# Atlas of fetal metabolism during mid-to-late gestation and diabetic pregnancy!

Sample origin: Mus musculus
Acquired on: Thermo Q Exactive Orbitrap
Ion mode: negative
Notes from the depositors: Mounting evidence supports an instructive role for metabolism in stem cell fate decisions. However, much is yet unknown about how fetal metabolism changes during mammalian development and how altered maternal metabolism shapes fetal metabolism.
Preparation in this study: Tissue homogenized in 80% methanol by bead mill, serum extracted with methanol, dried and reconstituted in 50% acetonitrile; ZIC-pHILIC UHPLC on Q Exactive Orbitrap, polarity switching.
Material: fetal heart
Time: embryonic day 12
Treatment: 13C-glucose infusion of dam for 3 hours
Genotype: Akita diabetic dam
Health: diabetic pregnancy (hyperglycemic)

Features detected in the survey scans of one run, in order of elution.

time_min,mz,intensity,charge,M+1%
18.57,375.8672,1.8e5,-,-
18.57,840.6956,1.5e5,-,-
18.57,122.9303,1.2e5,-,-
18.57,100.9740,1.1e5,-,-
18.57,620.7800,1.1e5,-,-
18.57,734.7315,1.0e5,-,-
18.57,946.6589,8.1e4,-,-
18.57,567.7987,6.7e4,-,-
18.57,102.0625,2.4e4,-,-
18.63,628.7676,2.0e5,-,-
18.63,522.8035,1.7e5,-,-
18.63,100.9968,1.7e5,-,-
18.63,562.7959,1.1e5,-,-
18.63,500.8221,9.0e4,-,-
18.63,293.8974,7.3e4,-,-
18.63,328.8864,7.0e4,-,-
18.63,394.8580,6.8e4,-,-
18.63,372.8762,6.2e4,-,-
18.63,182.8967,5.4e4,-,-
18.63,212.9567,5.1e4,-,-
18.63,100.9986,5.0e4,-,-
18.63,418.8378,4.5e4,-,-
18.63,183.0290,3.7e4,-,-
18.63,352.8659,3.7e4,-,-
18.63,269.8999,2.8e4,-,-
18.69,538.7773,1.2e5,-,-
18.69,472.8059,1.1e5,-,-
18.69,146.9846,8.0e4,-,-
18.69,253.9049,4.8e4,-,-
18.69,330.9983,1.9e4,-,-
18.74,178.9325,2.1e5,-,-
18.74,187.9328,1.8e5,-,-
18.74,554.7512,1.0e5,-,-
18.74,488.7799,9.7e4,-,-
18.74,532.7693,7.7e4,-,-
18.74,266.9125,7.7e4,-,-
18.74,410.8321,6.1e4,-,-
18.74,368.8402,4.9e4,-,-
18.74,203.9278,2.7e4,-,-
18.74,138.9827,2.5e4,-,-
18.74,290.8924,2.0e4,-,-
18.80,116.9528,1.1e5,-,-
18.80,548.7434,8.9e4,-,-
18.80,388.8502,8.8e4,-,-
18.80,570.7252,8.5e4,-,-
18.80,504.7533,7.7e4,-,-
18.80,138.9572,6.7e4,-,-
18.80,450.7856,6.1e4,-,-
18.80,344.8603,5.4e4,-,-
18.80,106.9922,5.4e4,-,-
18.80,670.6814,4.1e4,-,-
18.80,488.8056,3.9e4,-,-
18.80,309.8712,3.3e4,-,-
18.80,138.8960,3.2e4,-,-
18.80,456.7746,3.2e4,-,-
18.80,550.7419,2.9e4,-,-
18.80,375.8428,2.7e4,-,-
18.80,428.8038,2.5e4,-,-
18.86,116.9445,1.9e5,-,-
18.86,161.9559,1.9e5,-,-
18.86,222.9224,1.8e5,-,-
18.86,426.8059,1.0e5,-,-
18.86,269.8791,8.3e4,-,-
18.86,158.9485,8.0e4,-,-
18.86,586.6992,7.5e4,-,-
18.86,306.8661,7.4e4,-,-
18.86,384.8141,6.7e4,-,-
18.86,360.8345,4.9e4,-,-
18.86,216.9293,4.7e4,-,-
18.86,163.9352,4.7e4,-,-
18.86,366.8679,4.4e4,-,-
18.86,159.9637,4.2e4,-,-
18.86,220.9207,4.2e4,-,-
18.86,220.8747,4.0e4,-,-
18.86,125.0027,3.7e4,-,-
18.86,648.6991,3.7e4,-,-
18.86,588.6971,3.5e4,-,-
18.86,180.9506,3.5e4,-,-
18.86,830.5749,3.4e4,-,-
18.86,708.6368,3.3e4,-,-
18.86,968.4858,2.4e4,-,-
18.86,198.9611,2.3e4,-,-
18.86,506.7515,2.2e4,-,-
18.86,846.5475,2.2e4,-,-
18.86,522.7249,2.1e4,-,-
18.86,161.0439,2.0e4,-,-
18.86,808.5922,1.9e4,-,-
18.91,398.7900,2.5e5,-,-
18.91,404.8241,1.9e5,-,-
18.91,238.8965,1.9e5,-,-
18.91,442.7798,1.7e5,-,-
18.91,116.9537,1.6e5,-,-
18.91,382.8421,1.3e5,-,-
18.91,244.9304,1.2e5,-,-
18.91,564.7172,9.5e4,-,-
18.91,203.9068,9.4e4,-,-
18.91,116.9614,7.7e4,-,-
18.91,400.7879,7.3e4,-,-
18.91,194.9064,7.1e4,-,-
18.91,134.9685,7.0e4,-,-
18.91,72.9605,6.7e4,-,-
18.91,160.9243,6.5e4,-,-
18.91,504.7799,5.9e4,-,-
18.91,542.7355,5.8e4,-,-
18.91,160.9408,5.6e4,-,-
18.91,520.7276,5.5e4,-,-
18.91,444.7777,4.9e4,-,-
18.91,138.9452,4.8e4,-,-
18.91,526.7609,4.6e4,-,-
18.91,376.8083,4.4e4,-,-
18.91,582.6898,4.3e4,-,-
18.91,406.8217,4.2e4,-,-
18.91,174.9225,4.2e4,-,-
18.91,224.8821,4.1e4,-,-
18.91,198.8720,4.1e4,-,-
18.91,566.7152,4.0e4,-,-
18.91,301.8266,3.7e4,-,-
18.91,160.9535,3.5e4,-,-
18.91,182.9019,3.4e4,-,-
18.91,72.9515,3.4e4,-,-
18.91,604.6707,3.1e4,-,-
18.91,154.8917,3.1e4,-,-
18.91,114.9786,3.0e4,-,-
18.91,116.9648,2.9e4,-,-
18.91,160.8931,2.9e4,-,-
18.91,134.9239,2.7e4,-,-
18.91,503.7480,2.6e4,-,-
18.91,240.8946,2.5e4,-,-
18.91,626.7171,2.3e4,-,-
18.91,224.9205,2.3e4,-,-
18.91,724.6097,2.2e4,-,-
18.91,506.7777,2.2e4,-,-
18.91,202.9001,2.2e4,-,-
18.91,139.9555,2.1e4,-,-
18.91,553.7256,2.0e4,-,-
18.91,95.9738,1.9e4,-,-
18.91,85.0103,1.6e4,-,-
18.97,480.7353,1.8e5,-,-
18.97,141.9720,1.6e5,-,-
18.97,115.9739,1.4e5,-,-
18.97,414.7640,1.4e5,-,-
18.97,177.9298,1.3e5,-,-
18.97,458.7541,1.3e5,-,-
18.97,242.8938,1.0e5,-,-
18.97,422.7959,8.7e4,-,-
18.97,580.6916,8.5e4,-,-
18.97,482.7334,7.7e4,-,-
18.97,520.7533,7.7e4,-,-
18.97,72.9758,6.6e4,-,-
18.97,240.8561,6.4e4,-,-
18.97,256.8687,6.3e4,-,-
18.97,159.0048,5.9e4,-,-
18.97,138.9592,5.8e4,-,-
18.97,98.9470,5.6e4,-,-
18.97,138.9230,5.4e4,-,-
18.97,460.7522,5.0e4,-,-
18.97,220.8971,5.0e4,-,-
18.97,360.8604,4.7e4,-,-
18.97,119.0000,4.4e4,-,-
18.97,220.9247,4.3e4,-,-
18.97,400.8137,3.9e4,-,-
18.97,522.7515,3.3e4,-,-
18.97,97.9634,3.2e4,-,-
18.97,115.0150,3.2e4,-,-
18.97,182.9089,3.1e4,-,-
18.97,325.8450,3.1e4,-,-
18.97,202.9165,3.1e4,-,-
18.97,686.6544,3.0e4,-,-
18.97,702.6284,2.9e4,-,-
18.97,384.8403,2.7e4,-,-
18.97,604.7355,2.7e4,-,-
18.97,341.8187,2.5e4,-,-
18.97,560.7075,2.5e4,-,-
18.97,824.5653,2.2e4,-,-
18.97,184.9459,1.8e4,-,-
18.97,125.9582,1.8e4,-,-
18.97,118.9418,1.6e4,-,-
19.02,374.7717,1.5e5,-,-
19.02,398.8159,1.4e5,-,-
19.02,116.9545,1.3e5,-,-
19.02,116.9921,1.1e5,-,-
19.02,294.8243,1.0e5,-,-
19.02,285.8528,9.9e4,-,-
19.02,116.9635,6.2e4,-,-
19.02,182.9545,6.0e4,-,-
19.02,100.9630,4.4e4,-,-
19.02,116.9517,4.1e4,-,-
19.02,198.9342,4.0e4,-,-
19.02,196.9244,3.3e4,-,-
19.02,130.9735,3.3e4,-,-
19.02,179.9091,2.8e4,-,-
19.02,179.9280,2.6e4,-,-
19.02,740.5837,2.6e4,-,-
19.02,154.9346,2.5e4,-,-
19.02,222.0194,2.3e4,-,-
19.02,862.5217,2.2e4,-,-
19.02,176.9374,2.1e4,-,-
19.02,840.5388,2.0e4,-,-
19.02,139.9919,1.8e4,-,-
19.02,142.0492,1.6e4,-,-
